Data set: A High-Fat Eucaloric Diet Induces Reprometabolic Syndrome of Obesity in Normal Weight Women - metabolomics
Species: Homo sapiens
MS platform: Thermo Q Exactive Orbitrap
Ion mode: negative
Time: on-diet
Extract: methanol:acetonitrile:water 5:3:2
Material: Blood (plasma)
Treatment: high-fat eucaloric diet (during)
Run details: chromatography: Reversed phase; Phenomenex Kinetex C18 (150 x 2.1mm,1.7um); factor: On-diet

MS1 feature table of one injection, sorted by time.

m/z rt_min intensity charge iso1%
109.003 1.74 2.7e4 - -
138.019 1.74 2.6e4 - -
209.081 1.74 2.6e4 - -
112.014 1.74 2.2e4 - -
123.030 1.74 2.2e4 - -
114.030 1.74 2.1e4 - -
207.052 1.74 2.1e4 - -
225.064 1.75 3.1e5 1 12
299.071 1.75 2.8e5 - -
229.144 1.75 9.3e4 - -
287.044 1.75 7.7e4 - -
343.001 1.75 7.6e4 - -
256.156 1.75 5.3e4 - -
241.038 1.75 5.0e4 - -
237.080 1.75 4.5e4 - -
265.057 1.75 4.0e4 - -
149.035 1.75 3.9e4 - -
213.113 1.75 3.6e4 - -
149.936 1.75 3.3e4 - -
155.107 1.75 3.3e4 - -
187.097 1.75 3.2e4 - -
180.041 1.75 2.7e4 - -
150.889 1.75 2.6e4 - -
297.134 1.75 2.4e4 - -
93.027 1.75 1.9e4 - -
311.666 1.75 1.4e5 - -
247.137 1.75 1.1e5 - -
227.129 1.75 9.8e4 - -
235.064 1.75 8.5e4 - -
183.102 1.75 7.9e4 - -
385.170 1.75 7.7e4 - -
551.250 1.75 6.0e4 - -
185.074 1.75 4.6e4 - -
257.140 1.75 2.6e4 - -
253.075 1.75 2.5e4 - -
193.926 1.75 2.5e4 - -
187.119 1.75 1.9e4 - -
171.048 1.76 2.9e5 1 14
254.623 1.76 2.8e5 2 32
241.145 1.76 1.3e5 - -
191.057 1.76 5.1e4 - -
225.113 1.76 4.5e4 - -
243.124 1.76 3.8e4 - -
269.140 1.76 3.6e4 - -
167.045 1.76 2.6e4 - -
565.243 1.76 2.2e4 - -
135.038 1.76 1.9e4 - -
121.039 1.76 2.1e5 - -
152.046 1.76 1.5e5 - -
119.024 1.76 1.3e5 - -
228.160 1.76 1.3e5 - -
141.127 1.76 1.2e5 - -
96.976 1.76 1.1e5 - -
123.019 1.76 1.1e5 - -
383.154 1.76 9.3e4 - -
179.057 1.76 9.0e4 - -
161.046 1.76 8.5e4 - -
94.028 1.76 6.6e4 - -
135.019 1.76 5.9e4 - -
94.003 1.76 4.7e4 - -
169.061 1.76 4.5e4 - -
66.008 1.76 4.5e4 - -
79.029 1.76 4.2e4 - -
176.046 1.76 4.0e4 - -
117.020 1.76 3.9e4 - -
126.055 1.76 3.7e4 - -
153.066 1.76 3.7e4 - -
162.030 1.76 3.5e4 - -
177.041 1.76 3.0e4 - -
176.057 1.76 2.3e4 - -
196.072 1.76 2.3e4 - -
249.080 1.76 2.2e4 - -
126.066 1.76 2.2e4 - -
94.976 1.76 2.0e4 - -
229.054 1.77 2.0e5 - -
100.984 1.77 1.2e5 - -
261.153 1.77 1.0e5 - -
152.938 1.77 4.0e4 - -
169.123 1.77 3.4e4 - -
191.019 1.77 3.0e4 - -
281.140 1.77 3.0e4 - -
161.913 1.77 2.6e4 - -
116.934 1.77 1.7e4 - -
240.945 1.78 1.4e5 - -
413.201 1.78 1.4e5 - -
299.063 1.78 8.5e4 - -
237.062 1.78 6.6e4 - -
165.128 1.78 5.1e4 - -
197.118 1.78 4.6e4 - -
201.113 1.78 4.4e4 - -
301.079 1.78 3.8e4 - -
209.118 1.78 3.6e4 - -
254.961 1.78 3.5e4 - -
234.898 1.78 3.0e4 - -
206.898 1.78 1.4e5 - -
173.957 1.78 1.4e5 - -
155.143 1.78 1.3e5 - -
275.169 1.78 1.0e5 - -
464.302 1.78 9.5e4 - -
253.057 1.78 9.1e4 - -
283.192 1.78 6.4e4 - -
319.195 1.78 6.3e4 - -
235.046 1.78 6.1e4 - -
251.096 1.78 5.7e4 - -
156.954 1.78 5.5e4 - -
415.217 1.78 5.0e4 - -
113.071 1.78 4.2e4 - -
168.077 1.78 4.0e4 - -
178.962 1.78 3.5e4 - -
162.019 1.78 3.1e4 - -
149.054 1.78 2.7e4 - -
115.919 1.79 3.1e5 1 15
199.133 1.79 2.9e5 1 13
156.920 1.79 1.8e5 - -
255.631 1.79 1.8e5 2 37
184.949 1.79 1.0e5 - -
174.954 1.79 9.6e4 - -
246.905 1.79 9.2e4 - -
244.908 1.79 9.0e4 - -
243.160 1.79 7.5e4 - -
141.985 1.79 7.2e4 - -
178.902 1.79 6.7e4 - -
111.055 1.79 6.4e4 - -
125.071 1.79 6.1e4 - -
145.923 1.79 5.4e4 - -
164.082 1.79 4.9e4 - -
67.029 1.79 4.4e4 - -
183.138 1.79 4.0e4 - -
197.154 1.79 3.5e4 - -
96.983 1.79 3.1e4 - -
108.995 1.79 3.0e4 - -
137.071 1.79 2.9e4 - -
106.043 1.79 2.7e4 - -
76.969 1.80 2.3e5 - -
595.290 1.80 2.3e5 1 29
150.066 1.80 2.2e5 - -
154.946 1.80 1.9e5 - -
138.909 1.80 1.8e5 - -
213.025 1.80 1.6e5 - -
95.979 1.80 1.6e5 - -
176.983 1.80 1.1e5 - -
167.019 1.80 1.0e5 - -
159.084 1.80 1.0e5 - -
227.041 1.80 1.0e5 - -
194.939 1.80 8.8e4 - -
190.954 1.80 7.8e4 - -
96.968 1.80 6.6e4 - -
211.134 1.80 6.6e4 - -
333.211 1.80 5.7e4 - -
81.044 1.80 5.4e4 - -
257.176 1.80 5.4e4 - -
230.955 1.80 5.1e4 - -
465.227 1.80 4.5e4 - -
232.979 1.80 3.6e4 - -
117.045 1.80 3.5e4 - -
299.187 1.80 3.1e4 - -
104.953 1.80 2.8e4 - -
279.128 1.80 2.6e4 - -
220.965 1.80 2.5e4 - -
157.920 1.80 2.4e4 - -
213.149 1.80 2.0e5 - -
215.165 1.80 1.4e5 - -
297.141 1.80 1.2e5 - -
282.208 1.80 9.6e4 - -
169.159 1.80 9.5e4 - -
148.039 1.80 8.9e4 - -
289.185 1.80 8.4e4 - -
255.073 1.80 5.3e4 - -
638.295 1.80 4.2e4 - -
164.964 1.80 3.8e4 - -
192.082 1.80 3.0e4 - -
190.062 1.80 2.9e4 - -
127.075 1.80 2.8e4 - -
163.062 1.81 2.2e5 - -
128.034 1.81 2.0e5 - -
221.085 1.81 1.8e5 - -
164.046 1.81 1.6e5 - -
175.062 1.81 1.4e5 - -
166.061 1.81 1.4e5 - -
149.046 1.81 1.3e5 - -
160.051 1.81 1.1e5 - -
187.062 1.81 1.1e5 - -
110.023 1.81 9.6e4 - -
135.055 1.81 9.3e4 - -
183.175 1.81 8.1e4 - -
495.297 1.81 7.5e4 - -
120.019 1.81 6.9e4 - -
135.066 1.81 6.8e4 - -
347.226 1.81 6.5e4 - -
153.030 1.81 6.4e4 - -
219.088 1.81 6.3e4 - -
202.073 1.81 6.2e4 - -
173.046 1.81 6.2e4 - -
117.054 1.81 6.0e4 - -
163.967 1.81 5.9e4 - -
205.073 1.81 5.7e4 - -
151.062 1.81 5.5e4 - -
249.098 1.81 5.5e4 - -
107.037 1.81 5.3e4 - -
182.056 1.81 5.3e4 - -
156.041 1.81 5.1e4 - -
126.018 1.81 5.0e4 - -
142.040 1.81 4.9e4 - -
168.041 1.81 4.7e4 - -
157.061 1.81 4.7e4 - -
194.057 1.81 4.6e4 - -
90.008 1.81 4.6e4 - -
165.041 1.81 4.6e4 - -
201.078 1.81 4.5e4 - -
174.067 1.81 4.4e4 - -
180.077 1.81 4.4e4 - -
94.040 1.81 4.2e4 - -
191.093 1.81 4.1e4 - -
200.094 1.81 3.8e4 - -
147.055 1.81 3.7e4 - -
211.170 1.81 3.6e4 - -
156.056 1.81 3.5e4 - -
151.075 1.81 3.3e4 - -
243.067 1.81 3.1e4 - -
123.901 1.81 3.0e4 - -
207.088 1.81 3.0e4 - -
313.079 1.81 3.0e4 - -
162.078 1.81 3.0e4 - -
140.034 1.81 2.9e4 - -
325.202 1.81 2.6e4 - -
133.059 1.81 2.6e4 - -
395.190 1.81 1.4e5 - -
227.165 1.81 1.4e5 - -
190.073 1.81 3.7e4 - -
241.996 1.81 3.4e4 - -
338.660 1.82 1.2e5 2 37
447.135 1.82 9.3e4 - -
229.181 1.82 9.0e4 - -
339.668 1.82 7.3e4 - -
678.328 1.82 6.5e4 - -
303.200 1.82 5.6e4 - -
197.082 1.82 3.0e4 - -
165.091 1.82 1.7e5 - -
680.343 1.82 1.4e5 - -
495.274 1.82 1.2e5 - -
241.181 1.82 9.8e4 - -
217.854 1.82 8.3e4 - -
158.118 1.82 6.0e4 - -
197.190 1.82 5.5e4 - -
366.673 1.82 5.2e4 - -
193.090 1.82 4.1e4 - -
171.138 1.83 1.9e5 - -
241.057 1.83 1.8e5 - -
93.000 1.83 1.7e5 - -
161.063 1.83 1.4e5 - -
311.654 1.83 1.4e5 - -
359.683 1.83 7.9e4 - -
720.374 1.83 7.7e4 - -
481.281 1.83 7.3e4 - -
579.295 1.83 5.3e4 - -
431.229 1.83 4.8e4 - -
142.982 1.83 4.7e4 - -
211.097 1.83 4.3e4 - -
297.083 1.83 3.9e4 - -
223.101 1.84 2.4e5 - -
99.924 1.84 2.3e5 - -
201.149 1.84 1.9e5 - -
177.095 1.84 1.5e5 - -
287.064 1.84 1.4e5 - -
243.197 1.84 1.1e5 - -
256.847 1.84 1.1e5 - -
329.047 1.84 1.1e5 - -
576.295 1.84 1.0e5 - -
163.079 1.84 1.0e5 - -
167.071 1.84 8.7e4 - -
235.101 1.84 8.7e4 - -
451.248 1.84 8.4e4 - -
302.042 1.84 7.5e4 - -
237.117 1.84 7.1e4 - -
327.095 1.84 6.9e4 - -
101.932 1.84 6.5e4 - -
160.935 1.84 6.4e4 - -
638.332 1.84 5.3e4 - -
378.078 1.84 5.0e4 - -
348.001 1.84 4.9e4 - -
183.066 1.84 4.7e4 - -
125.060 1.84 4.6e4 - -
179.071 1.84 4.6e4 - -
189.058 1.84 4.5e4 - -
214.859 1.84 4.4e4 - -
184.062 1.84 4.2e4 - -
126.904 1.84 4.1e4 - -
153.055 1.84 3.6e4 - -
364.061 1.84 3.2e5 - -
87.007 1.84 3.2e5 - -
434.991 1.84 2.5e5 1 32
195.905 1.84 2.3e5 - -
192.911 1.84 8.2e4 - -
323.039 1.84 7.6e4 - -
122.024 1.84 6.1e4 - -
117.931 1.84 5.7e4 - -
99.044 1.84 4.1e4 - -
159.047 1.84 3.8e4 - -
305.125 1.84 3.6e4 - -
150.001 1.84 3.1e4 - -
416.981 1.85 1.6e5 1 36
380.051 1.85 1.1e5 - -
196.901 1.85 9.2e4 - -
431.048 1.85 9.1e4 - -
255.196 1.85 8.8e4 - -
317.215 1.85 4.9e4 - -
291.109 1.85 1.6e5 - -
155.082 1.85 7.3e4 - -
253.109 1.85 4.7e4 - -
293.016 1.85 4.5e4 - -
262.059 1.85 4.0e4 - -
377.077 1.86 2.8e5 - -
184.915 1.86 2.3e5 - -
239.094 1.86 2.3e5 - -
423.028 1.86 2.2e5 1 34
115.039 1.86 2.2e5 - -
436.989 1.86 2.0e5 1 29
321.027 1.86 1.9e5 - -
101.023 1.86 1.9e5 - -
134.957 1.86 1.7e5 - -
222.066 1.86 1.4e5 - -
132.899 1.86 1.3e5 - -
269.212 1.86 1.3e5 - -
127.039 1.86 1.1e5 - -
343.995 1.86 1.0e5 - -
122.974 1.86 9.6e4 - -
507.157 1.86 8.9e4 - -
223.046 1.86 8.3e4 - -
358.014 1.86 8.0e4 - -
162.019 1.86 7.5e4 - -
426.999 1.86 7.3e4 - -
383.007 1.86 7.2e4 - -
337.009 1.86 6.9e4 - -
142.050 1.86 6.2e4 - -
563.075 1.86 5.6e4 - -
225.089 1.86 4.8e4 - -
187.097 1.86 4.6e4 - -
281.035 1.86 4.2e4 - -
97.028 1.86 3.9e4 - -
365.057 1.86 2.4e5 - -
209.085 1.86 2.0e5 - -
343.140 1.86 2.0e5 - -
276.058 1.86 1.5e5 - -
122.032 1.86 1.3e5 - -
381.048 1.86 1.3e5 - -
378.996 1.86 1.1e5 - -
435.020 1.86 1.1e5 - -
185.154 1.86 9.3e4 - -
128.003 1.86 6.0e4 - -
114.989 1.86 4.9e4 - -
571.097 1.86 4.9e4 - -
227.201 1.86 4.6e4 - -
341.110 1.86 3.9e4 - -
425.131 1.87 1.9e5 1 38
504.110 1.87 1.8e5 - -
289.077 1.87 9.2e4 - -
203.056 1.87 7.0e4 - -
115.006 1.87 5.7e4 - -
181.086 1.87 5.2e4 - -
257.212 1.87 5.1e4 - -
313.239 1.87 4.8e4 - -
99.007 1.87 4.3e4 - -
482.262 1.87 1.9e5 - -
289.084 1.87 1.2e5 - -
141.055 1.87 5.6e4 - -
92.973 1.87 5.1e4 - -
276.054 1.88 2.9e5 1 31
71.271 1.88 2.6e5 - -
505.233 1.88 2.2e5 - -
152.967 1.88 2.0e5 - -
521.119 1.88 1.7e5 1 31
134.957 1.88 1.7e5 - -
113.988 1.88 1.1e5 - -
85.028 1.88 8.7e4 - -
461.153 1.88 5.3e4 - -
353.071 1.88 2.6e5 - -
129.055 1.88 2.3e5 - -
321.081 1.88 2.2e5 - -
375.053 1.88 2.0e5 - -
489.147 1.88 1.6e5 - -
76.968 1.88 1.3e5 - -
279.049 1.88 1.2e5 - -
517.269 1.88 1.0e5 - -
223.064 1.88 1.0e5 - -
505.106 1.88 9.8e4 - -
268.072 1.88 9.6e4 - -
65.141 1.88 9.1e4 - -
243.078 1.88 9.0e4 - -
367.087 1.88 8.4e4 - -
744.410 1.88 7.8e4 - -
249.116 1.88 7.6e4 - -
74.775 1.88 5.7e4 - -
369.045 1.88 5.0e4 - -
304.070 1.88 4.7e4 - -
568.363 1.89 2.4e5 - -
315.182 1.89 2.1e5 1 24
524.300 1.89 1.9e5 1 27
281.089 1.89 1.7e5 - -
143.070 1.89 1.2e5 - -
271.229 1.89 1.1e5 - -
